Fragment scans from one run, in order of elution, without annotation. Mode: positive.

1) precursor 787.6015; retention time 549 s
# above 25% of base peak
184.073, 605.549
# 5-25%
185.077, 603.532, 604.535, 606.552
# below 5%
606.617, 787.606

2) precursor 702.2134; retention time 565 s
# above 25% of base peak
184.074, 223.064, 299.062, 355.070, 356.070, 359.029
# 5-25%
225.044, 266.999, 281.052, 285.011, 341.018, 357.068, 371.101, 429.088

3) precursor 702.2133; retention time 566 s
# above 25% of base peak
184.073, 223.064, 299.062, 355.070, 356.071, 359.029
# 5-25%
225.044, 266.999, 281.051, 285.010, 341.018, 357.069, 371.101, 429.089

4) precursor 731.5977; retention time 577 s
# above 25% of base peak
184.073, 337.273
# 5-25%
185.076, 338.278, 339.289, 392.293
# below 5%
294.314, 307.298, 340.293

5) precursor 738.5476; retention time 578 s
# above 25% of base peak
738.548
# 5-25%
164.008, 184.073
# below 5%
120.966, 185.076, 282.281, 484.324, 575.506, 576.503, 597.485, 598.484, 603.535, 695.461, 696.463

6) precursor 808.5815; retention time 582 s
# above 25% of base peak
184.073
# 5-25%
146.981, 185.075, 207.998, 603.533, 623.502, 625.516, 626.520, 749.506, 750.513, 806.568, 808.578
# below 5%
86.096, 747.487

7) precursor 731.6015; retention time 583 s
# above 25% of base peak
184.073
# 5-25%
185.076, 337.274, 339.289, 392.292
# below 5%
338.277, 340.292, 589.553

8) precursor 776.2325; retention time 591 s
# above 25% of base peak
223.064, 299.062, 355.070, 356.071, 359.028, 371.100
# 5-25%
281.051, 285.010, 297.082, 341.018, 357.069, 372.102, 429.088, 430.090

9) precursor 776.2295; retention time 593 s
# above 25% of base peak
223.064, 285.010, 299.062, 355.070, 356.072, 359.029, 371.100
# 5-25%
184.073, 267.000, 281.050, 341.018, 357.067, 360.029, 429.089

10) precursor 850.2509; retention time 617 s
# above 25% of base peak
355.070, 356.071, 359.028, 371.102, 429.089
# 5-25%
223.064, 281.052, 285.010, 299.062, 341.018, 357.069, 372.102, 430.089, 445.119

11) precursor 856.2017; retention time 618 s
# above 25% of base peak
355.070, 356.070, 357.069, 358.069, 372.104, 856.205
# 5-25%
223.066, 299.064, 301.058, 359.031, 361.023, 371.099, 373.098, 431.082

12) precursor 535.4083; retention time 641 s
# above 25% of base peak
264.270, 282.278, 532.489, 535.406
# 5-25%
237.116, 252.268, 256.263, 265.273, 281.294, 299.306, 533.330, 533.409, 533.493
# below 5%
165.052

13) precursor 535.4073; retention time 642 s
# above 25% of base peak
264.270
# 5-25%
252.271, 265.272, 282.279, 535.405
# below 5%
281.294, 532.487

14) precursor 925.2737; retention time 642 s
# above 25% of base peak
299.062, 355.070, 356.072, 359.029, 371.101, 429.088
# 5-25%
223.064, 281.051, 297.083, 341.019, 357.069, 372.102, 430.090, 445.120

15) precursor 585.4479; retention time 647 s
# above 25% of base peak
585.449
# 5-25%
90.979, 209.079, 529.384
# below 5%
80.949, 123.041, 583.366, 583.478

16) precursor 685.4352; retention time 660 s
# above 25% of base peak
685.435

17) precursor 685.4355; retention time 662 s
# above 25% of base peak
685.435
# below 5%
609.396

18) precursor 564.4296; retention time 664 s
# above 25% of base peak
564.427
# 5-25%
267.269, 282.279, 309.329, 310.307, 561.398, 561.525, 562.400, 562.542
# below 5%
267.119, 280.261, 299.308, 507.288

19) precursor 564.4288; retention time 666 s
# above 25% of base peak
564.428
# 5-25%
282.284, 310.313, 561.400
# below 5%
209.078, 237.106, 283.291, 284.303, 561.327, 561.521, 562.407, 562.451

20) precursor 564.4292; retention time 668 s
# above 25% of base peak
564.428
# below 5%
90.979, 123.043, 226.950, 267.268, 282.278, 299.303, 310.307, 561.362, 561.393, 561.483, 561.526, 562.393

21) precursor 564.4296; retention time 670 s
# above 25% of base peak
564.428
# below 5%
207.096, 281.298, 282.281, 283.285, 299.313, 310.310, 327.343, 561.403, 561.521, 562.388, 562.526

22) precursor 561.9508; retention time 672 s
# above 25% of base peak
559.517
# 5-25%
197.226, 267.267, 281.295, 282.284, 283.114, 310.311, 558.498, 559.311, 559.419, 560.412

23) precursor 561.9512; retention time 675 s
# above 25% of base peak
559.518
# 5-25%
282.284, 310.313, 311.331, 503.298, 559.348, 559.421, 560.384, 560.425

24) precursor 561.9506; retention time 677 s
# above 25% of base peak
559.517
# 5-25%
85.102, 107.968, 253.140, 267.272, 282.281, 310.306, 559.410, 560.398

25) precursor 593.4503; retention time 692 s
# above 25% of base peak
593.449
# 5-25%
395.205, 590.563, 591.375
# below 5%
312.318

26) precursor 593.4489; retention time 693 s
# above 25% of base peak
593.450
# 5-25%
123.041, 307.153
# below 5%
179.069, 237.112, 310.311, 335.181, 590.569, 591.403

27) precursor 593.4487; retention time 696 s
# above 25% of base peak
593.450
# below 5%
85.104, 117.093, 237.112, 311.317, 590.429, 590.566, 591.333

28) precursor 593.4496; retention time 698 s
# above 25% of base peak
593.450
# below 5%
85.103, 251.092, 277.143, 310.316, 563.396, 590.442, 590.563, 591.364, 591.486

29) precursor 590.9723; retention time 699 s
# above 25% of base peak
587.548, 588.554, 589.426
# 5-25%
429.283, 563.384

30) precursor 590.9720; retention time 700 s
# above 25% of base peak
587.550, 588.549, 589.426
# 5-25%
81.032, 123.040, 223.095, 310.316

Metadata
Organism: Homo sapiens
MS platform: maXis
Run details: material: saliva; extract: methanol; time: time point 7
Project: SEED - Saliva Metabolomics
